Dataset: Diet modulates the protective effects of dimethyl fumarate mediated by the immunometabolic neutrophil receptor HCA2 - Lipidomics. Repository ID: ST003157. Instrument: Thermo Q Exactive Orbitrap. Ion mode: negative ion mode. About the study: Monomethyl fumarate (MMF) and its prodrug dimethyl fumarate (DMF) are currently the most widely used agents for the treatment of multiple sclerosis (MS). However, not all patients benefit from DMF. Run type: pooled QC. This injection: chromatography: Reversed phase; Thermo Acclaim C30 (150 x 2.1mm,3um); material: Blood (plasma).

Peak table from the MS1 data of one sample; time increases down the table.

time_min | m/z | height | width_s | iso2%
2.45 | 1173.636 | 9.5e4 | 7 | -
2.45 | 386.237 | 5.1e4 | 5 | -
2.48 | 556.325 | 2.9e5 | 10 | -
2.48 | 1223.647 | 1.8e5 | 7 | -
2.48 | 1058.651 | 1.4e5 | 10 | -
2.48 | 339.200 | 8.8e4 | 24 | -
2.48 | 626.347 | 7.2e4 | 9 | -
2.52 | 724.305 | 3.5e5 | 12 | -
2.52 | 1081.646 | 2.9e5 | 10 | -
2.52 | 1156.665 | 2.2e5 | 7 | -
2.52 | 792.292 | 1.6e5 | 10 | -
2.55 | 1311.623 | 3.3e5 | 13 | -
2.55 | 293.178 | 3.2e5 | 12 | -
2.55 | 602.346 | 3.0e5 | 16 | -
2.55 | 632.357 | 1.6e5 | 9 | -
2.55 | 887.327 | 1.6e5 | 12 | -
2.55 | 1676.000 | 1.5e5 | 9 | -
2.55 | 718.288 | 1.3e5 | 9 | -
2.60 | 762.274 | 1.7e5 | 21 | -
2.60 | 1830.951 | 1.6e5 | 15 | -
2.60 | 405.189 | 9.3e4 | 24 | -
2.65 | 1019.610 | 3.6e5 | 13 | -
2.65 | 863.327 | 2.5e5 | 18 | -
2.65 | 505.257 | 1.8e5 | 15 | -
2.69 | 608.356 | 3.1e5 | 15 | -
2.69 | 581.321 | 1.6e5 | 18 | -
2.75 | 694.288 | 1.5e5 | 21 | -
2.75 | 690.275 | 1.2e5 | 18 | -
2.78 | 768.292 | 3.2e5 | 18 | -
2.78 | 571.288 | 1.4e5 | 8 | -
2.82 | 552.330 | 3.7e5 | 11 | -
2.86 | 621.304 | 1.9e5 | 23 | -
2.86 | 1059.663 | 1.9e5 | 9 | -
2.86 | 492.309 | 1.2e5 | 9 | -
2.89 | 1127.650 | 1.1e5 | 12 | -
2.89 | 1195.636 | 1.1e5 | 9 | -
2.89 | 311.168 | 9.1e4 | 16 | -
2.89 | 300.005 | 6.7e4 | 19 | -
2.89 | 1263.625 | 5.4e4 | 10 | -
2.93 | 658.334 | 3.0e5 | 18 | -
2.93 | 305.248 | 2.4e5 | 21 | -
2.93 | 597.304 | 2.2e5 | 10 | -
2.93 | 1153.665 | 2.1e5 | 19 | -
2.93 | 682.334 | 1.7e5 | 10 | -
2.93 | 1222.656 | 1.5e5 | 13 | -
2.93 | 726.321 | 1.5e5 | 12 | -
2.93 | 1245.652 | 1.1e5 | 16 | -
2.93 | 401.086 | 9.8e4 | 10 | -
2.93 | 329.248 | 8.9e4 | 10 | -
2.93 | 794.309 | 7.9e4 | 9 | -
2.93 | 750.321 | 7.7e4 | 9 | -
2.93 | 1178.669 | 7.4e4 | 16 | -
2.93 | 948.256 | 7.3e4 | 12 | -
2.93 | 666.276 | 6.7e4 | 12 | -
2.93 | 734.264 | 6.6e4 | 10 | -
2.93 | 593.355 | 6.3e4 | 9 | -
2.93 | 861.311 | 5.4e4 | 10 | -
2.98 | 339.199 | 3.1e5 | 16 | -
2.98 | 812.280 | 1.7e5 | 13 | -
2.98 | 880.268 | 9.8e4 | 10 | -
2.98 | 929.297 | 7.4e4 | 10 | -
2.98 | 1313.641 | 5.9e4 | 16 | -
2.98 | 818.309 | 3.9e4 | 12 | -
3.02 | 526.293 | 3.5e5 | 8 | -
3.02 | 744.292 | 3.5e5 | 22 | -
3.12 | 1025.633 | 3.6e5 | 12 | -
3.12 | 1334.656 | 3.5e5 | 9 | -
3.12 | 584.356 | 3.1e5 | 30 | -
3.12 | 1165.618 | 3.1e5 | 9 | -
3.12 | 1093.623 | 2.7e5 | 12 | -
3.12 | 2121.322 | 2.6e5 | 14 | -
3.12 | 1582.013 | 2.3e5 | 14 | -
3.12 | 1161.607 | 2.1e5 | 14 | -
3.12 | 1120.638 | 2.0e5 | 23 | -
3.12 | 481.256 | 1.9e5 | 9 | -
3.12 | 1233.605 | 1.9e5 | 12 | -
3.12 | 839.327 | 1.8e5 | 20 | -
3.12 | 670.287 | 1.7e5 | 17 | -
3.12 | 1683.955 | 1.6e5 | 12 | -
3.17 | 1692.980 | 2.9e5 | 15 | -
3.17 | 1307.612 | 2.9e5 | 22 | -
3.22 | 1111.693 | 2.4e5 | 12 | -
3.22 | 557.320 | 2.2e5 | 24 | -
3.22 | 1333.624 | 1.8e5 | 21 | -
3.22 | 1119.629 | 1.5e5 | 15 | -
3.27 | 1162.725 | 3.6e5 | 9 | -
3.27 | 572.383 | 3.6e5 | 18 | -
3.27 | 973.624 | 3.0e5 | 12 | -
3.27 | 1265.638 | 2.8e5 | 21 | -
3.27 | 288.292 | 2.7e5 | 18 | -
3.27 | 610.372 | 2.2e5 | 12 | -
3.27 | 361.163 | 2.0e5 | 34 | -
3.27 | 1187.618 | 1.7e5 | 21 | -
3.27 | 696.303 | 1.0e5 | 12 | -
3.31 | 1291.655 | 3.8e5 | 12 | -
3.31 | 556.317 | 3.5e5 | 21 | -
3.31 | 641.378 | 2.4e5 | 12 | -
3.31 | 1359.642 | 2.4e5 | 12 | -
3.31 | 624.305 | 2.3e5 | 15 | -
3.31 | 865.343 | 1.8e5 | 9 | -
3.31 | 1213.638 | 1.3e5 | 9 | -
3.31 | 764.291 | 9.1e4 | 9 | -
3.37 | 770.309 | 3.3e5 | 15 | -
3.37 | 838.296 | 2.0e5 | 12 | -
3.37 | 544.345 | 1.9e5 | 21 | -
3.37 | 473.282 | 1.8e5 | 12 | -
3.37 | 906.284 | 1.1e5 | 12 | -
3.37 | 484.331 | 7.9e4 | 9 | -
3.37 | 378.241 | 5.9e4 | 25 | -
3.42 | 1970.198 | 1.5e5 | 12 | 40
3.42 | 1926.173 | 1.5e5 | 14 | -
3.42 | 2059.251 | 1.1e5 | 12 | -
3.42 | 974.272 | 7.6e4 | 9 | -
3.42 | 1042.259 | 3.7e4 | 12 | -
3.47 | 1882.147 | 1.4e5 | 17 | 61
3.47 | 524.336 | 1.2e5 | 14 | -
3.47 | 307.264 | 5.4e4 | 18 | -
3.47 | 1929.181 | 3.9e4 | 11 | -
3.52 | 655.423 | 3.9e5 | 11 | -
3.52 | 1838.121 | 1.6e5 | 29 | 50
3.52 | 1794.097 | 1.5e5 | 17 | 55
3.52 | 653.407 | 8.3e4 | 11 | -
3.52 | 464.315 | 7.4e4 | 11 | -
3.52 | 660.351 | 7.3e4 | 11 | -
3.52 | 728.338 | 4.7e4 | 14 | -
3.57 | 1750.072 | 1.5e5 | 19 | 54
3.60 | 1706.047 | 1.4e5 | 19 | 51
3.60 | 1662.021 | 1.3e5 | 16 | 42
3.60 | 1617.994 | 9.5e4 | 17 | 55
3.60 | 594.340 | 4.3e4 | 12 | -
3.60 | 662.328 | 3.0e4 | 12 | -
3.65 | 436.284 | 1.6e5 | 12 | -
3.65 | 622.335 | 1.0e5 | 14 | -
3.65 | 1573.968 | 8.3e4 | 14 | 44
3.65 | 690.323 | 6.3e4 | 14 | -
3.65 | 413.306 | 4.8e4 | 10 | -
3.65 | 758.310 | 4.6e4 | 14 | -
3.65 | 269.249 | 4.3e4 | 13 | -
3.65 | 826.298 | 3.1e4 | 14 | -
3.69 | 570.173 | 3.6e5 | 21 | 8
3.69 | 602.163 | 2.8e5 | 18 | 7
3.69 | 1529.942 | 6.3e4 | 13 | 28
3.69 | 1229.334 | 6.1e4 | 14 | 33
3.69 | 674.185 | 5.2e4 | 18 | -
3.69 | 1485.916 | 4.9e4 | 13 | 28
3.69 | 674.220 | 4.7e4 | 21 | -
3.69 | 658.174 | 3.6e4 | 19 | -
3.73 | 492.347 | 2.6e5 | 14 | 4
3.73 | 552.368 | 2.4e5 | 14 | -
3.73 | 682.151 | 1.5e5 | 19 | 10
3.73 | 438.300 | 3.9e4 | 8 | -
3.73 | 624.145 | 3.2e4 | 21 | -
3.73 | 672.123 | 3.1e4 | 16 | -
3.73 | 740.110 | 3.0e4 | 15 | -
3.75 | 485.070 | 1.5e5 | 8 | -
3.75 | 750.138 | 1.2e5 | 18 | -
3.75 | 580.363 | 1.2e5 | 12 | -
3.75 | 520.342 | 7.0e4 | 12 | -
3.75 | 462.300 | 5.7e4 | 10 | -
3.75 | 818.126 | 5.3e4 | 19 | -
3.75 | 520.911 | 5.1e4 | 24 | -
3.75 | 466.295 | 4.4e4 | 11 | -
3.75 | 667.309 | 4.2e4 | 8 | -
3.75 | 886.113 | 3.8e4 | 17 | -
3.78 | 557.109 | 1.6e5 | 10 | -
3.78 | 696.453 | 8.8e4 | 8 | -
3.78 | 670.030 | 6.9e4 | 6 | 64
3.78 | 588.899 | 4.9e4 | 19 | -
3.80 | 680.058 | 7.4e4 | 10 | -
3.80 | 547.958 | 4.5e4 | 30 | -
3.80 | 390.269 | 3.5e4 | 10 | -
3.83 | 618.378 | 6.3e4 | 10 | -
3.83 | 1038.257 | 5.2e4 | 9 | -
3.83 | 1102.233 | 4.9e4 | 9 | -
3.83 | 558.357 | 4.4e4 | 10 | -
3.83 | 884.339 | 4.2e4 | 9 | -
3.83 | 694.431 | 3.8e4 | 10 | -
3.83 | 497.168 | 3.6e4 | 32 | -
3.83 | 424.286 | 3.5e4 | 8 | -
3.83 | 1465.969 | 3.3e4 | 29 | -
3.83 | 489.307 | 3.3e4 | 14 | -
3.83 | 1174.232 | 3.1e4 | 7 | -
3.86 | 830.284 | 1.1e5 | 25 | -
3.86 | 966.259 | 8.6e4 | 9 | -
3.86 | 898.271 | 8.3e4 | 9 | -
3.86 | 922.316 | 7.4e4 | 9 | -
3.86 | 1180.249 | 7.4e4 | 10 | -
3.86 | 957.328 | 5.9e4 | 22 | -
3.86 | 978.294 | 4.7e4 | 7 | -
3.86 | 1636.626 | 4.3e4 | 7 | -
3.86 | 1137.527 | 4.3e4 | 9 | -
3.86 | 968.257 | 4.2e4 | 7 | -
3.86 | 1061.263 | 3.5e4 | 7 | -
3.86 | 1126.278 | 3.4e4 | 7 | -
3.86 | 536.404 | 3.2e4 | 8 | -
3.89 | 1112.262 | 1.1e5 | 10 | -
3.89 | 327.233 | 7.8e4 | 7 | -
3.89 | 1034.245 | 6.9e4 | 9 | -
3.89 | 1058.290 | 6.3e4 | 9 | -
3.89 | 952.327 | 4.7e4 | 7 | -
3.89 | 993.275 | 3.7e4 | 9 | -
3.89 | 1088.302 | 3.6e4 | 7 | -
3.89 | 1020.315 | 3.6e4 | 7 | -
3.89 | 378.154 | 3.6e4 | 32 | -
3.89 | 1170.222 | 3.2e4 | 7 | -
3.89 | 623.417 | 3.1e4 | 7 | -
3.91 | 990.304 | 6.3e4 | 9 | -
3.91 | 1025.316 | 6.2e4 | 9 | -
3.95 | 773.328 | 3.2e5 | 23 | -
3.95 | 1499.648 | 2.7e5 | 20 | -
3.95 | 1567.638 | 1.7e5 | 20 | -
3.95 | 762.296 | 1.5e5 | 23 | -
3.95 | 1421.632 | 1.0e5 | 19 | -
3.95 | 1003.336 | 7.4e4 | 23 | -
3.95 | 857.302 | 6.1e4 | 25 | -
3.97 | 1431.661 | 3.7e5 | 17 | -
3.97 | 1289.667 | 2.4e5 | 13 | -
3.97 | 2478.373 | 2.3e5 | 9 | -
3.97 | 1244.684 | 2.0e5 | 14 | -
3.97 | 1768.047 | 2.0e5 | 9 | -
3.97 | 867.359 | 1.9e5 | 14 | -
3.97 | 293.176 | 1.6e5 | 15 | -
3.97 | 1339.711 | 1.4e5 | 15 | -
3.97 | 1309.701 | 1.4e5 | 14 | -
3.97 | 721.327 | 1.3e5 | 17 | -
3.97 | 1380.659 | 1.2e5 | 15 | -
3.97 | 1904.019 | 1.1e5 | 15 | -
3.97 | 1425.642 | 1.0e5 | 14 | -
3.97 | 1271.725 | 1.0e5 | 14 | -
3.97 | 736.273 | 9.6e4 | 15 | -
3.97 | 1175.686 | 9.3e4 | 15 | -
3.97 | 748.362 | 7.2e4 | 15 | -
3.97 | 856.287 | 7.2e4 | 17 | -
3.97 | 1493.624 | 6.9e4 | 17 | -
3.97 | 576.329 | 6.0e4 | 18 | -
4.00 | 2410.389 | 3.4e5 | 9 | 69
4.00 | 1217.670 | 3.2e5 | 14 | 53
4.00 | 1741.034 | 2.9e5 | 9 | -
4.00 | 361.163 | 2.7e5 | 19 | -
4.00 | 303.233 | 2.7e5 | 8 | -
4.00 | 1285.657 | 2.5e5 | 14 | 52
4.00 | 1955.022 | 2.5e5 | 14 | 56
4.00 | 585.352 | 2.3e5 | 14 | -
4.00 | 1176.700 | 2.3e5 | 14 | -
4.00 | 1221.680 | 2.3e5 | 7 | -
4.00 | 612.388 | 2.1e5 | 14 | -
4.00 | 1700.061 | 1.9e5 | 9 | -
4.00 | 1674.050 | 1.9e5 | 9 | -
4.00 | 1241.715 | 1.8e5 | 11 | -
4.00 | 509.288 | 1.7e5 | 9 | -
4.00 | 935.346 | 1.7e5 | 11 | -
4.00 | 650.365 | 1.7e5 | 14 | -
4.00 | 1203.734 | 1.6e5 | 7 | -
4.00 | 698.319 | 1.5e5 | 14 | -
4.00 | 1809.020 | 1.5e5 | 9 | 96
4.00 | 1173.729 | 1.5e5 | 9 | -
4.00 | 1377.690 | 1.4e5 | 14 | -
4.00 | 653.263 | 1.4e5 | 9 | -
4.00 | 1390.720 | 1.4e5 | 12 | -
4.00 | 834.295 | 1.3e5 | 14 | -
4.00 | 718.353 | 1.3e5 | 15 | -
4.00 | 1108.715 | 1.2e5 | 11 | -
4.00 | 653.340 | 1.1e5 | 11 | -
4.00 | 1458.704 | 1.0e5 | 15 | -
4.00 | 652.323 | 9.2e4 | 15 | -
4.00 | 311.169 | 8.0e4 | 32 | -
4.00 | 405.189 | 6.5e4 | 14 | -
4.06 | 568.409 | 3.9e5 | 14 | -
4.06 | 626.321 | 2.6e5 | 17 | 18
4.06 | 1117.741 | 2.4e5 | 9 | -
4.06 | 694.308 | 2.2e5 | 22 | 24
4.06 | 608.265 | 1.8e5 | 15 | -
4.06 | 1312.673 | 1.5e5 | 14 | -
4.06 | 2023.010 | 1.4e5 | 17 | -
4.06 | 1357.654 | 1.4e5 | 14 | -
4.06 | 568.422 | 1.3e5 | 14 | -
4.06 | 1353.646 | 1.2e5 | 17 | 65
4.06 | 309.280 | 1.1e5 | 15 | -
4.06 | 1321.700 | 1.1e5 | 12 | -
4.06 | 1208.640 | 9.2e4 | 15 | -
4.06 | 872.250 | 8.3e4 | 17 | -
4.06 | 816.538 | 8.2e4 | 14 | -
4.06 | 714.292 | 8.0e4 | 14 | -
4.06 | 774.331 | 7.7e4 | 23 | -
4.06 | 1422.637 | 7.5e4 | 19 | -
4.06 | 1445.677 | 7.2e4 | 15 | -
4.06 | 1254.719 | 7.0e4 | 17 | -
4.06 | 1311.658 | 6.0e4 | 13 | -
4.06 | 1448.648 | 5.9e4 | 20 | -
4.06 | 720.312 | 5.8e4 | 22 | -
4.10 | 548.297 | 3.1e5 | 14 | -
4.10 | 1071.660 | 2.7e5 | 13 | -
4.10 | 1432.666 | 2.5e5 | 17 | -
4.10 | 1139.649 | 2.0e5 | 15 | -
4.10 | 684.273 | 1.2e5 | 8 | -
4.10 | 786.340 | 1.1e5 | 22 | -
4.10 | 1275.625 | 1.1e5 | 15 | -
4.10 | 854.328 | 7.3e4 | 23 | -
4.10 | 902.284 | 7.3e4 | 23 | -
4.10 | 537.416 | 7.2e4 | 8 | -
4.10 | 764.295 | 5.1e4 | 23 | -
4.14 | 908.301 | 3.5e5 | 13 | -
4.14 | 976.288 | 2.6e5 | 26 | -
4.14 | 1044.276 | 2.4e5 | 25 | -
4.14 | 379.158 | 1.1e5 | 5 | -
4.14 | 752.261 | 8.5e4 | 7 | -
4.14 | 990.304 | 7.8e4 | 7 | -
4.14 | 662.366 | 7.4e4 | 5 | -
4.14 | 1034.247 | 6.8e4 | 8 | -
4.14 | 922.317 | 6.6e4 | 8 | -
4.14 | 713.131 | 6.0e4 | 7 | -
4.14 | 1058.293 | 5.6e4 | 10 | -
4.14 | 925.289 | 5.1e4 | 7 | -
4.14 | 820.250 | 4.7e4 | 8 | -
4.14 | 565.288 | 3.9e4 | 7 | -
4.16 | 1112.264 | 1.2e5 | 8 | -
4.16 | 966.260 | 8.4e4 | 8 | -
4.16 | 1180.252 | 6.8e4 | 8 | -
4.16 | 1248.238 | 4.5e4 | 11 | -
4.16 | 993.277 | 4.3e4 | 6 | -
4.16 | 1102.236 | 3.9e4 | 8 | -
4.16 | 414.339 | 3.7e4 | 17 | -
4.16 | 1024.213 | 3.6e4 | 4 | -
4.16 | 968.259 | 3.2e4 | 4 | -
4.19 | 825.111 | 9.3e4 | 8 | -
4.24 | 441.205 | 7.6e4 | 9 | -
4.24 | 754.079 | 3.1e4 | 6 | -
4.27 | 396.220 | 2.1e5 | 9 | -
4.29 | 583.260 | 2.8e5 | 7 | 8
4.29 | 605.242 | 1.2e5 | 7 | -
4.29 | 627.224 | 6.4e4 | 7 | -
4.29 | 649.206 | 5.3e4 | 7 | -
4.32 | 589.451 | 4.2e4 | 12 | -
4.32 | 859.542 | 3.4e4 | 7 | -
4.34 | 522.324 | 3.4e4 | 9 | -
4.36 | 724.488 | 5.5e4 | 8 | -
4.36 | 491.325 | 3.5e4 | 14 | -
4.39 | 522.359 | 3.4e5 | 10 | 5
4.39 | 494.364 | 1.4e5 | 11 | 5
4.39 | 554.386 | 1.2e5 | 11 | 7
4.39 | 481.301 | 1.1e5 | 10 | 7
4.39 | 463.291 | 1.1e5 | 8 | -
4.39 | 650.369 | 7.8e4 | 11 | -
4.39 | 297.281 | 3.7e4 | 13 | -
4.42 | 464.317 | 1.8e5 | 10 | -
4.42 | 467.377 | 5.4e4 | 10 | -
4.42 | 981.136 | 3.1e4 | 8 | 40
4.48 | 466.333 | 7.8e4 | 10 | -
4.58 | 501.317 | 2.4e5 | 12 | 5
4.58 | 648.474 | 7.7e4 | 10 | -
4.58 | 694.480 | 3.1e4 | 8 | -
4.61 | 591.467 | 5.4e4 | 14 | -
4.61 | 423.329 | 3.4e4 | 9 | -
4.66 | 477.307 | 2.4e5 | 11 | 5
4.68 | 655.426 | 1.2e5 | 9 | 9
4.68 | 463.292 | 8.2e4 | 9 | -
4.68 | 967.578 | 2.9e4 | 9 | 45
4.71 | 602.917 | 8.1e4 | 35 | -
4.71 | 547.959 | 6.6e4 | 127 | -
4.71 | 724.877 | 6.4e4 | 45 | -
4.71 | 323.222 | 5.9e4 | 7 | -
4.71 | 670.905 | 5.7e4 | 38 | -
4.71 | 449.366 | 5.3e4 | 16 | -
4.71 | 340.213 | 4.6e4 | 7 | -
4.71 | 615.948 | 3.8e4 | 50 | -
4.71 | 471.348 | 3.6e4 | 16 | -
4.71 | 527.186 | 3.3e4 | 7 | -
4.71 | 737.423 | 3.3e4 | 6 | -
4.71 | 582.884 | 3.2e4 | 47 | -
4.71 | 459.198 | 3.0e4 | 7 | -
4.71 | 514.896 | 3.0e4 | 50 | -
4.73 | 646.860 | 4.8e4 | 44 | 35
4.73 | 1249.697 | 3.4e4 | 8 | -
4.80 | 349.237 | 4.0e4 | 9 | -
4.80 | 281.250 | 3.4e4 | 9 | -
4.80 | 366.228 | 3.2e4 | 9 | -
4.80 | 411.209 | 2.9e4 | 9 | -
4.82 | 596.396 | 3.1e5 | 11 | 6
4.82 | 536.375 | 2.5e5 | 11 | 6
4.82 | 708.492 | 1.1e5 | 9 | 13
4.82 | 622.412 | 6.2e4 | 11 | -
4.82 | 562.390 | 5.8e4 | 11 | -
4.82 | 732.373 | 4.7e4 | 10 | -
4.82 | 800.360 | 3.3e4 | 11 | -
4.82 | 936.337 | 3.0e4 | 11 | -
4.85 | 666.439 | 1.8e5 | 12 | 8
4.85 | 606.417 | 9.5e4 | 12 | 7
4.85 | 663.476 | 8.0e4 | 10 | -
4.85 | 603.454 | 7.2e4 | 10 | -
4.85 | 664.385 | 5.2e4 | 11 | -
4.85 | 868.348 | 3.1e4 | 11 | -
4.90 | 689.490 | 5.0e4 | 10 | -
4.92 | 629.469 | 4.0e4 | 9 | -
4.94 | 792.865 | 3.8e4 | 45 | -
4.97 | 1314.718 | 1.6e5 | 10 | 32
4.99 | 890.219 | 8.1e4 | 10 | -
4.99 | 987.621 | 8.0e4 | 11 | -
4.99 | 300.005 | 7.2e4 | 12 | -
4.99 | 447.346 | 3.6e4 | 12 | -
5.02 | 941.218 | 3.9e5 | 9 | -
